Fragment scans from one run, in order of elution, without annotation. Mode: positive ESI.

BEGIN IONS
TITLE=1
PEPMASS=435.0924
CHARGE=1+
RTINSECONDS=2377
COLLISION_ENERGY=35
303.050 100
304.041 6
END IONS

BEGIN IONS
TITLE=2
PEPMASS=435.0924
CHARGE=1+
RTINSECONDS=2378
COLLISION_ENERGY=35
303.021 100
304.103 5
END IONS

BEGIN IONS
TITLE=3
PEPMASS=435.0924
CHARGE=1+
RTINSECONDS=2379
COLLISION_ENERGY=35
303.050 100
304.106 5
END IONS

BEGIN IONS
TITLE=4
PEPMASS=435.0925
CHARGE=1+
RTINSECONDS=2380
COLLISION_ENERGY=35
303.061 100
304.116 2
END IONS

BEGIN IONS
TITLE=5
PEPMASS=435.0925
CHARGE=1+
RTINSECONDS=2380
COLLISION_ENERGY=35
303.062 100
304.120 3
END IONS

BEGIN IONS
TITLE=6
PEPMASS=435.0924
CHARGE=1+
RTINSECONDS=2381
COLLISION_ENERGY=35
303.039 100
304.068 6
END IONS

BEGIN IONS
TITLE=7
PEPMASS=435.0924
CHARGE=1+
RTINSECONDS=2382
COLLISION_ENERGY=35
303.049 100
304.038 6
END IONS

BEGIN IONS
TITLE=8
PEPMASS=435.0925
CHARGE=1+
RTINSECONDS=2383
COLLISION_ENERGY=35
303.035 100
304.111 3
END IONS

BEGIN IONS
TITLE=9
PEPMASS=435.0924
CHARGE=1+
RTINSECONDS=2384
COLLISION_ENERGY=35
303.071 100
304.117 3
END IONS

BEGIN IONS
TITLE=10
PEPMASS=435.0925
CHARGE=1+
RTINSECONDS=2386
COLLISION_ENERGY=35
303.092 100
304.103 3
END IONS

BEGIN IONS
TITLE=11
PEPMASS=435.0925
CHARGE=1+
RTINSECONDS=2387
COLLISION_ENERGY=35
303.075 100
304.105 5
END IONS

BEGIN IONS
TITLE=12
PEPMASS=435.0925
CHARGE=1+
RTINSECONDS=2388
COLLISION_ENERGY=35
303.045 100
304.088 3
END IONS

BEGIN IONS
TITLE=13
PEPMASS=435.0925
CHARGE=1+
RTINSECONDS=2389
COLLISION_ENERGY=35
303.069 100
304.083 4
END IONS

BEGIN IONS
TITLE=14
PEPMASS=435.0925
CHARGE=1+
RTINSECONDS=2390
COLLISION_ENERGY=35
303.071 100
304.130 2
END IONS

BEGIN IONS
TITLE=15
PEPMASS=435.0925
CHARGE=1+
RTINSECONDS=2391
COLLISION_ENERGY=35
303.059 100
304.133 3
END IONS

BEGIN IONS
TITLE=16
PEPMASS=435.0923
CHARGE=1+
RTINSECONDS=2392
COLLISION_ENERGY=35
303.070 100
304.078 5
END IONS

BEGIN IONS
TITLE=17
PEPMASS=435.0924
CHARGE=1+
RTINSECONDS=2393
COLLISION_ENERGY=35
303.059 100
304.053 5
END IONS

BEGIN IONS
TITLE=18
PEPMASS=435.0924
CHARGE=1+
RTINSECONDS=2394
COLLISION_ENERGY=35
303.040 100
304.097 2
END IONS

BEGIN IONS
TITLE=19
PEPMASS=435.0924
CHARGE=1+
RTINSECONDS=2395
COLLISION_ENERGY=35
303.030 100
304.098 4
END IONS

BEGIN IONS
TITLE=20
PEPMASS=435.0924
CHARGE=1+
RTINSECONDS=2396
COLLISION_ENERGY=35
303.091 100
304.029 5
END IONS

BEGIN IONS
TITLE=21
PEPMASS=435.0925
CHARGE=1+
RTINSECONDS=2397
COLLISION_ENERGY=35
303.114 100
304.094 5
END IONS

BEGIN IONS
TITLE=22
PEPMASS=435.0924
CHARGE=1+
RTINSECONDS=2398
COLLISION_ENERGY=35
303.034 100
304.094 5
END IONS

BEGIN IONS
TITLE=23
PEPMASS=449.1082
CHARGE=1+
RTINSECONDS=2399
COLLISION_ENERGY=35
287.076 100
288.016 2
END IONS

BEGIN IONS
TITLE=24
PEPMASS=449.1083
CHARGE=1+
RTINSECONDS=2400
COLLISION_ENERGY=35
287.062 100
288.013 2
END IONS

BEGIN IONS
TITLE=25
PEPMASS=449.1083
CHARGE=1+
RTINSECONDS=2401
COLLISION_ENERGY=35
287.029 100
END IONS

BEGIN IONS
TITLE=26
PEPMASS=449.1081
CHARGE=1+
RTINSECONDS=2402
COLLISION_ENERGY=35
287.048 100
END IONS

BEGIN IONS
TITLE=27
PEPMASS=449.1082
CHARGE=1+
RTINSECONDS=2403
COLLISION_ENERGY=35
287.060 100
END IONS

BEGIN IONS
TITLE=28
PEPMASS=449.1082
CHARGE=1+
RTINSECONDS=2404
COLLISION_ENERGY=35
287.056 100
END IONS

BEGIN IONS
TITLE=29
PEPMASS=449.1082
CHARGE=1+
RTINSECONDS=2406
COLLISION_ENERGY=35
287.083 100
END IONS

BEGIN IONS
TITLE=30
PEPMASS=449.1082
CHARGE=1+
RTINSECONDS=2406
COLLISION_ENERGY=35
287.026 100
288.067 2
END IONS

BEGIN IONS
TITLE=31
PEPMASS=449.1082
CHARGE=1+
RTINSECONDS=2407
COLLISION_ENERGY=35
287.098 100
288.028 3
END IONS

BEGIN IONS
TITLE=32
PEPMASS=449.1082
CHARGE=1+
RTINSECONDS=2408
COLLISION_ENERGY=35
287.045 100
END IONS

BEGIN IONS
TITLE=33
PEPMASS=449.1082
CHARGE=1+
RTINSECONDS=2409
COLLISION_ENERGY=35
287.110 100
END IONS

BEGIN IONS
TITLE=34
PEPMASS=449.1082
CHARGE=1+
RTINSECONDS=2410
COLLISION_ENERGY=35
287.081 100
END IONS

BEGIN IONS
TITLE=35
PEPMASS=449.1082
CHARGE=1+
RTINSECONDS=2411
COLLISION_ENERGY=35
287.126 100
END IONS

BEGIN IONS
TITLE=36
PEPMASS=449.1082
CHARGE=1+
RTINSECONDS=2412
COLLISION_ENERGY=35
287.093 100
END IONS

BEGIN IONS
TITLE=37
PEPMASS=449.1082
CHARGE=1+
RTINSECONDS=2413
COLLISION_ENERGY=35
287.108 100
END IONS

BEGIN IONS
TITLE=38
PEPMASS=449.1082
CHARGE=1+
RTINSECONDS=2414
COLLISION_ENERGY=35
287.085 100
END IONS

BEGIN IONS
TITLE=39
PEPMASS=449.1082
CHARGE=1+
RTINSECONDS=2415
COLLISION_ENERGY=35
287.087 100
288.009 4
END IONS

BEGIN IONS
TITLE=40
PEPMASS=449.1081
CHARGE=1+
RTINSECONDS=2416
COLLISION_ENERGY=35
287.010 100
END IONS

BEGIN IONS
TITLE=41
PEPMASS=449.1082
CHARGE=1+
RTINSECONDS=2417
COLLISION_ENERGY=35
287.024 100
END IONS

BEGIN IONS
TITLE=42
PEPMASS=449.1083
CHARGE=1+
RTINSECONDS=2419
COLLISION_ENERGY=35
287.065 100
303.024 8
END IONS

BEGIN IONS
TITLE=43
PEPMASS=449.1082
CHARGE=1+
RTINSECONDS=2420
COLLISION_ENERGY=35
287.081 100
303.029 22
END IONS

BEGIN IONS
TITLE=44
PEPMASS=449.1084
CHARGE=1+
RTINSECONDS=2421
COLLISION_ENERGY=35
287.000 100
303.027 58
END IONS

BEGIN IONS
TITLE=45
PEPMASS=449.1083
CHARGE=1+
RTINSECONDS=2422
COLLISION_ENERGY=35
287.036 62
303.082 100
END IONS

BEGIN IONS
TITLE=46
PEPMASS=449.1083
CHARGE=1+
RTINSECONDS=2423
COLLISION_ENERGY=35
287.113 27
303.090 100
END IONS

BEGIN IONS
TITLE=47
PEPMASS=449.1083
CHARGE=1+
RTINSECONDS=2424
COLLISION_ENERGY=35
287.041 10
303.030 100
END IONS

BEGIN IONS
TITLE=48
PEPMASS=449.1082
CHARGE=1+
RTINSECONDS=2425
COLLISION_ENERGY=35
287.105 5
303.023 100
END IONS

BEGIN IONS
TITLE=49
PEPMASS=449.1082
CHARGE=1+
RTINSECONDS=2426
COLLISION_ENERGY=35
287.089 2
303.053 100
END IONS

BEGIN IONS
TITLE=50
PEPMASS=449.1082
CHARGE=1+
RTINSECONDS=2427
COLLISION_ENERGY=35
303.113 100
END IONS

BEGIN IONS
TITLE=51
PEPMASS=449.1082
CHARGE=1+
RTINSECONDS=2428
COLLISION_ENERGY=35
303.115 100
END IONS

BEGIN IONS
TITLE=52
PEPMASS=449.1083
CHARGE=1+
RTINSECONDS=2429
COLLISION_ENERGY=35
303.105 100
END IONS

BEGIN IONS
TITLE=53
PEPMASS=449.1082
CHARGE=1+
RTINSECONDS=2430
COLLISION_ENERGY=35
303.073 100
END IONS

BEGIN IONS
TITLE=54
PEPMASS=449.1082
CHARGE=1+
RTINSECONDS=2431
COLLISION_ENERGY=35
303.104 100
END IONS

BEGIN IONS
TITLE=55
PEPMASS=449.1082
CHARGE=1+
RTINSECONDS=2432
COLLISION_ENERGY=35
303.060 100
END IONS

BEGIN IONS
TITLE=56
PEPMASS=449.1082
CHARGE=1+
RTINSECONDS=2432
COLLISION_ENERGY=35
303.052 100
END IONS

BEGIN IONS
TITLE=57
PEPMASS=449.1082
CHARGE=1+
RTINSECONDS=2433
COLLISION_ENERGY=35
303.083 100
END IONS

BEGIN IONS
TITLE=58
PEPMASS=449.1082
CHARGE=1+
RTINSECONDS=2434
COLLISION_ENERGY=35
303.021 100
END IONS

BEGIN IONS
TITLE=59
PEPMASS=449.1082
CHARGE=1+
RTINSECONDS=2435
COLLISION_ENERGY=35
303.077 100
END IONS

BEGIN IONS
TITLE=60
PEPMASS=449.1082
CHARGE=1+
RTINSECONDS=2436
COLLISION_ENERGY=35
303.098 100
END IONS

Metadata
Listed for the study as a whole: Lotus japonicus, blank sample
MS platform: LTQ-FT (Thermo Fisher Scientific)
This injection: tissue: flower; organism: Lotus japonicus; ecotype: MG-20
Study: Lotus japonicus flower metabolite analysis
